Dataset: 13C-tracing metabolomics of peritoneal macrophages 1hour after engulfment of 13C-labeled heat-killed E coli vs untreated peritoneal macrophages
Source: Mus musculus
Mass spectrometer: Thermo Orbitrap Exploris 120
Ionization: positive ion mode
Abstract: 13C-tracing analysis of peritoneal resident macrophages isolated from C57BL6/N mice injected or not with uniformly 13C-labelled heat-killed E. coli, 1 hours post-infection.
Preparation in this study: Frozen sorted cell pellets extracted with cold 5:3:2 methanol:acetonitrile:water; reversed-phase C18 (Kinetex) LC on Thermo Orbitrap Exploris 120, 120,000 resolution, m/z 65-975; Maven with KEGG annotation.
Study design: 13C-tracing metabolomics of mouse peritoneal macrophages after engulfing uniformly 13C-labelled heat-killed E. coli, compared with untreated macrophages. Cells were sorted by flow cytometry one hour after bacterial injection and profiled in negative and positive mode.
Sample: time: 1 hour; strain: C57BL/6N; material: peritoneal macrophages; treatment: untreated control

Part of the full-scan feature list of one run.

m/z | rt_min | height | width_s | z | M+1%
154.134 | 2.51 | 1.1e5 | 4 | - | -
178.109 | 2.51 | 1.1e5 | 3 | - | -
179.129 | 2.51 | 1.1e5 | 3 | - | -
177.113 | 2.51 | 1.1e5 | 4 | - | -
150.103 | 2.51 | 1.0e5 | 5 | - | -
167.093 | 2.51 | 8.3e4 | 3 | - | -
206.140 | 2.51 | 7.6e4 | 2 | - | -
202.109 | 2.51 | 7.0e4 | 3 | - | -
176.093 | 2.51 | 6.8e4 | 3 | - | -
507.867 | 2.51 | 5.5e5 | 3 | 2 | 57
485.113 | 2.51 | 2.8e5 | 2 | 1 | 35
505.390 | 2.51 | 2.8e5 | 3 | 2 | 53
510.345 | 2.51 | 2.7e5 | 3 | 2 | 46
366.321 | 2.51 | 2.7e5 | 2 | - | -
463.131 | 2.51 | 1.8e5 | 2 | - | -
705.589 | 2.51 | 1.8e5 | 3 | - | -
305.269 | 2.51 | 1.8e5 | 2 | - | -
322.295 | 2.51 | 1.5e5 | 2 | - | -
532.304 | 2.51 | 1.4e5 | 3 | - | -
626.920 | 2.51 | 1.1e5 | 3 | 2 | 85
394.353 | 2.51 | 8.7e4 | 1 | - | -
443.240 | 2.51 | 8.7e4 | 1 | - | -
349.295 | 2.51 | 8.6e4 | 2 | - | -
327.251 | 2.52 | 8.8e5 | 2 | 1 | 16
226.951 | 2.52 | 3.0e5 | 11 | - | -
494.273 | 2.52 | 2.3e5 | 1 | 1 | 33
489.317 | 2.52 | 2.2e5 | 1 | - | -
624.443 | 2.52 | 1.1e5 | 2 | 2 | 44
648.933 | 2.52 | 8.9e4 | 4 | 2 | 65
602.429 | 2.52 | 8.6e4 | 4 | - | -
629.398 | 2.52 | 7.5e4 | 2 | - | -
283.224 | 2.52 | 2.1e5 | 2 | - | -
111.522 | 2.52 | 1.7e5 | 7 | - | -
112.519 | 2.52 | 6.8e4 | 4 | - | -
604.907 | 2.53 | 1.7e5 | 3 | 2 | 55
582.894 | 2.53 | 1.6e5 | 4 | 2 | 66
450.246 | 2.53 | 1.2e5 | 1 | - | -
443.298 | 2.53 | 1.2e5 | 2 | - | -
580.416 | 2.53 | 1.2e5 | 4 | 2 | 59
270.279 | 2.53 | 1.1e5 | 1 | - | -
445.291 | 2.53 | 9.1e4 | 1 | - | -
414.321 | 2.53 | 1.8e5 | 1 | - | -
228.232 | 2.53 | 1.4e5 | 2 | - | -
465.820 | 2.53 | 7.4e4 | 1 | - | -
602.931 | 2.53 | 6.6e4 | 4 | - | -
607.385 | 2.53 | 6.6e4 | 4 | 2 | 89
419.277 | 2.54 | 2.8e5 | 2 | - | -
399.272 | 2.54 | 1.4e5 | 2 | - | -
355.245 | 2.54 | 9.0e4 | 1 | - | -
585.372 | 2.54 | 7.4e4 | 4 | 2 | 68
378.321 | 2.54 | 1.2e6 | 2 | 1 | 20
383.277 | 2.54 | 3.1e5 | 2 | 1 | 23
406.353 | 2.54 | 1.6e5 | 1 | - | -
311.219 | 2.54 | 8.9e4 | 1 | - | -
485.854 | 2.55 | 3.5e5 | 3 | 2 | 60
488.332 | 2.55 | 2.2e5 | 3 | 2 | 48
483.377 | 2.55 | 1.4e5 | 3 | 2 | 64
558.403 | 2.55 | 1.1e5 | 4 | 2 | 81
563.358 | 2.55 | 8.1e4 | 3 | 2 | 78
447.101 | 2.55 | 6.6e4 | 3 | - | -
379.114 | 2.55 | 2.9e5 | 4 | - | -
560.881 | 2.55 | 1.8e5 | 4 | 2 | 61
536.892 | 2.56 | 8.4e4 | 2 | - | -
375.251 | 2.56 | 2.5e5 | 2 | 1 | 23
538.868 | 2.56 | 2.0e5 | 4 | 2 | 58
370.295 | 2.56 | 1.7e5 | 1 | - | -
401.112 | 2.56 | 1.0e5 | 3 | - | -
383.101 | 2.56 | 4.4e5 | 3 | 1 | 19
516.854 | 2.56 | 1.7e5 | 4 | 2 | 72
110.522 | 2.56 | 1.4e5 | 2 | - | -
514.377 | 2.56 | 1.1e5 | 6 | 2 | 73
494.841 | 2.57 | 1.9e5 | 3 | 2 | 46
536.390 | 2.57 | 1.2e5 | 5 | - | -
519.332 | 2.57 | 8.2e4 | 4 | 2 | 67
251.047 | 2.57 | 6.8e4 | 1 | - | -
111.522 | 2.57 | 2.2e5 | 4 | - | -
497.319 | 2.57 | 1.1e5 | 3 | 2 | 69
112.519 | 2.57 | 9.3e4 | 5 | - | -
541.345 | 2.57 | 8.8e4 | 4 | - | -
517.371 | 2.58 | 1.9e5 | 2 | 1 | 35
472.828 | 2.58 | 1.6e5 | 3 | 2 | 55
492.364 | 2.58 | 1.1e5 | 5 | 2 | 60
87.092 | 2.58 | 1.4e6 | 2 | - | -
128.118 | 2.58 | 1.1e6 | 1 | - | -
97.076 | 2.58 | 9.6e5 | 2 | - | -
101.071 | 2.58 | 9.6e5 | 2 | - | -
126.103 | 2.58 | 9.2e5 | 2 | - | -
202.135 | 2.58 | 9.2e5 | 2 | 1 | 14
111.092 | 2.58 | 8.5e5 | 1 | - | -
112.087 | 2.58 | 5.9e5 | 1 | - | -
153.113 | 2.58 | 5.3e5 | 2 | - | -
163.098 | 2.58 | 3.8e5 | 2 | - | -
151.098 | 2.58 | 3.5e5 | 1 | - | -
99.092 | 2.58 | 3.4e5 | 2 | - | -
167.129 | 2.58 | 2.7e5 | 2 | - | -
512.416 | 2.58 | 2.6e5 | 3 | 1 | 38
113.108 | 2.58 | 2.4e5 | 2 | - | -
129.066 | 2.58 | 2.0e5 | 4 | - | -
149.082 | 2.58 | 1.9e5 | 3 | - | -
201.127 | 2.58 | 1.8e5 | 1 | - | -
